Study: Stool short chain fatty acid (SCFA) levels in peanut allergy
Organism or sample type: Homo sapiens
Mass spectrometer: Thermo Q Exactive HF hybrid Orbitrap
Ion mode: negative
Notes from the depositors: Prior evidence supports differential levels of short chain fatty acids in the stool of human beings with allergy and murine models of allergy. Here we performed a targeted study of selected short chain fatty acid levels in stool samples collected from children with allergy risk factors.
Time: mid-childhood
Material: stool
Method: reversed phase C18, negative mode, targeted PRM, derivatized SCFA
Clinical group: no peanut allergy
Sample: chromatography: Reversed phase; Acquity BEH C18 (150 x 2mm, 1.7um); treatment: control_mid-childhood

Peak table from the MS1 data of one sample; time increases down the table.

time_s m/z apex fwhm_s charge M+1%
550 326.1144 1.2e4 5 - -
550 449.1223 7.3e3 5 - -
550 451.1135 1.4e4 3 - -
550 437.8480 6.5e3 3 - -
550 285.1162 2.3e4 4 - -
550 334.9922 1.0e4 2 - -
550 190.9463 1.0e4 44 - -
550 411.8932 7.8e3 10 - -
550 197.9223 6.6e3 2 - -
550 191.0704 6.3e3 2 - -
551 237.1007 2.7e4 3 - -
551 304.0911 1.6e4 3 - -
551 297.9003 1.5e4 6 - -
551 386.8619 8.0e3 4 - -
551 332.9943 2.1e4 3 - -
551 282.1092 1.4e4 3 - -
551 325.9006 1.0e4 59 - -
551 449.0135 7.2e3 2 - -
551 209.0117 6.2e3 3 - -
551 152.0341 1.3e4 6 - -
551 237.8970 7.6e3 1 - -
551 171.1016 6.5e3 8 - -
551 259.9089 6.3e3 4 - -
552 200.1283 6.3e3 4 - -
552 162.8923 6.1e3 9 - -
552 273.0838 2.4e4 3 - -
552 178.8143 8.3e3 9 - -
552 427.0767 2.6e4 2 - -
552 349.9370 2.4e4 61 - -
552 215.0091 2.3e4 2 - -
552 339.1267 2.2e4 13 - -
552 339.1630 2.2e4 22 - -
552 261.8505 1.8e4 55 - -
552 379.9214 1.1e4 12 - -
552 180.9291 1.1e4 20 - -
552 417.0482 9.7e3 2 - -
552 325.1476 9.5e3 21 - -
552 235.8614 8.4e3 19 - -
552 340.2028 8.1e3 8 - -
552 310.8617 6.9e3 2 - -
552 176.8163 6.5e3 1 - -
552 275.0745 3.0e4 4 - -
552 401.9250 2.3e4 62 - -
552 230.8993 2.1e4 60 - -
552 381.0713 1.7e4 2 - -
552 327.1798 1.7e4 20 - -
552 239.1283 1.2e4 10 - -
552 356.1252 7.9e3 3 - -
553 392.1825 1.6e4 2 - -
553 223.9014 9.4e3 59 - -
554 448.0413 2.8e4 4 - -
554 321.1759 2.7e4 4 - -
554 339.0524 2.6e4 5 - -
554 298.9427 2.5e4 3 - -
554 341.1600 2.1e4 14 - -
554 314.8735 1.9e4 6 - -
555 283.2180 2.7e4 4 - -
555 283.0487 2.3e4 4 - -
555 181.0150 1.5e4 6 - -
555 311.9340 2.8e4 7 - -
555 375.1179 2.7e4 3 - -
555 174.9960 2.5e4 10 - -
555 185.9151 2.3e4 7 - -
555 265.1474 2.1e4 9 - -
556 208.9308 2.4e4 5 - -
556 150.9816 2.0e4 4 - -
556 388.0870 1.6e4 3 - -
556 325.0862 3.0e4 5 - -
556 289.1532 1.7e4 2 - -
556 457.0637 3.0e4 4 - -
556 382.0510 2.8e4 4 - -
556 421.0805 2.2e4 4 - -
556 224.5290 1.8e4 1 - -
557 241.1352 2.9e4 4 - -
557 339.1629 2.3e4 11 - -
557 264.9340 2.5e4 14 - -
557 222.9150 2.1e4 9 - -
557 358.1468 2.5e4 4 - -
557 175.9676 2.0e4 1 - -
557 433.1273 1.4e4 4 - -
557 323.1682 1.2e4 2 - -
557 376.9032 1.9e4 2 - -
557 168.0291 1.9e4 12 - -
557 339.1266 1.7e4 7 - -
557 176.8830 1.6e4 6 - -
557 427.8578 1.6e4 2 - -
557 360.8573 1.4e4 2 - -
557 196.9429 1.1e4 12 - -
558 325.1110 3.0e4 6 - -
558 215.0091 1.4e4 1 - -
558 241.0535 1.4e4 12 - -
558 229.1075 1.4e4 12 - -
558 463.8954 1.1e4 11 - -
558 444.8905 7.8e3 10 - -
558 283.9129 1.3e4 10 - -
558 154.9893 1.2e4 12 - -
558 379.2333 1.1e4 11 - -
558 459.8838 6.9e3 4 - -
559 330.8987 1.5e4 12 - -
559 316.9055 9.0e3 10 - -
559 201.1487 8.5e3 3 - -
559 248.9181 1.7e4 12 - -
559 172.0968 1.7e4 10 - -
559 353.1424 1.3e4 12 - -
559 388.8780 9.1e3 7 - -
559 312.9349 8.5e3 5 - -
559 447.1867 7.7e3 1 - -
559 274.9599 7.5e3 11 - -
559 275.0745 7.5e3 2 - -
559 288.9141 6.8e3 9 - -
559 228.0953 6.5e3 5 - -
559 359.8706 1.2e4 12 - -
559 392.1825 1.2e4 3 - -
559 292.9865 7.7e3 3 - -
559 384.8841 6.9e3 2 - -
559 163.8962 2.4e4 11 - -
559 237.1006 2.4e4 4 - -
559 361.8718 2.1e4 14 - -
559 282.1091 1.9e4 3 - -
559 304.0911 1.7e4 3 - -
559 208.0607 1.3e4 11 - -
559 279.0845 1.2e4 7 - -
559 334.9922 1.1e4 2 - -
559 292.8700 9.4e3 12 - -
559 268.8681 9.4e3 11 - -
559 257.1391 9.2e3 2 - -
559 171.1016 8.0e3 2 - -
559 325.1653 7.7e3 2 - -
559 433.0932 7.0e3 1 - -
560 332.9942 1.5e4 3 - -
560 383.1108 1.1e4 3 - -
560 200.9854 1.1e4 12 - -
560 363.8690 8.2e3 9 - -
560 283.0853 7.2e3 9 - -
560 328.8940 6.2e3 4 - -
560 361.2018 1.5e4 4 - -
560 361.1290 1.0e4 3 - -
560 218.9336 7.7e3 11 - -
560 449.0135 7.2e3 2 - -
560 218.9696 7.0e3 2 - -
560 254.9052 6.9e3 7 - -
560 464.8781 6.9e3 3 - -
560 262.9113 2.8e4 13 - -
560 307.8900 9.6e3 11 - -
560 389.8912 7.8e3 5 - -
560 373.9046 6.4e3 7 - -
560 273.1705 1.7e4 4 - -
560 243.1233 9.2e3 10 - -
560 165.8932 9.0e3 10 - -
560 261.8920 8.4e3 10 - -
560 286.9694 6.9e3 1 - -
560 239.9345 6.8e3 4 - -
560 425.1249 6.4e3 3 - -
561 433.8703 1.5e4 13 - -
561 293.8845 1.5e4 12 - -
561 250.8870 1.4e4 11 - -
561 171.0264 9.2e3 12 - -
561 221.9021 7.8e3 10 - -
561 365.8883 6.7e3 1 - -
561 309.8560 6.3e3 2 - -
561 352.8532 1.8e4 13 - -
561 222.8852 1.4e4 13 - -
561 284.9243 9.0e3 11 - -
561 273.9180 8.3e3 10 - -
561 411.1455 8.2e3 10 - -
561 265.0302 7.4e3 8 - -
561 299.9186 2.2e4 14 - -
561 241.8915 2.1e4 12 - -
561 344.1615 1.1e4 11 - -
561 314.1682 8.8e3 7 - -
561 293.1368 6.3e3 2 - -
561 181.9309 6.3e3 6 - -
561 271.1548 2.1e4 4 - -
561 215.9294 1.6e4 3 - -
561 160.9343 1.5e4 13 - -
561 203.0555 7.5e3 9 - -
562 231.0869 7.4e3 3 - -
562 169.8326 7.3e3 8 - -
562 369.9050 6.6e3 10 - -
562 263.8890 6.3e3 7 - -
562 217.9274 1.4e4 4 - -
562 266.9235 2.8e4 14 - -
562 301.9178 1.2e4 11 - -
562 369.1736 8.0e3 8 - -
562 342.1457 7.9e3 7 - -
563 241.8819 1.1e4 11 - -
563 411.1092 6.4e3 2 - -
563 424.9109 6.1e3 2 - -
563 349.9370 2.0e4 14 - -
563 246.9357 1.7e4 12 - -
563 182.8990 1.4e4 13 - -
563 371.1893 8.9e3 8 - -
563 420.8407 1.1e4 11 - -
563 170.9843 1.0e4 12 - -
563 249.9340 6.6e3 3 - -
563 255.0327 8.8e3 11 - -
563 286.9694 7.1e3 3 - -
564 332.0764 2.2e4 3 - -
564 265.8505 1.9e4 12 - -
564 257.9185 1.7e4 12 - -
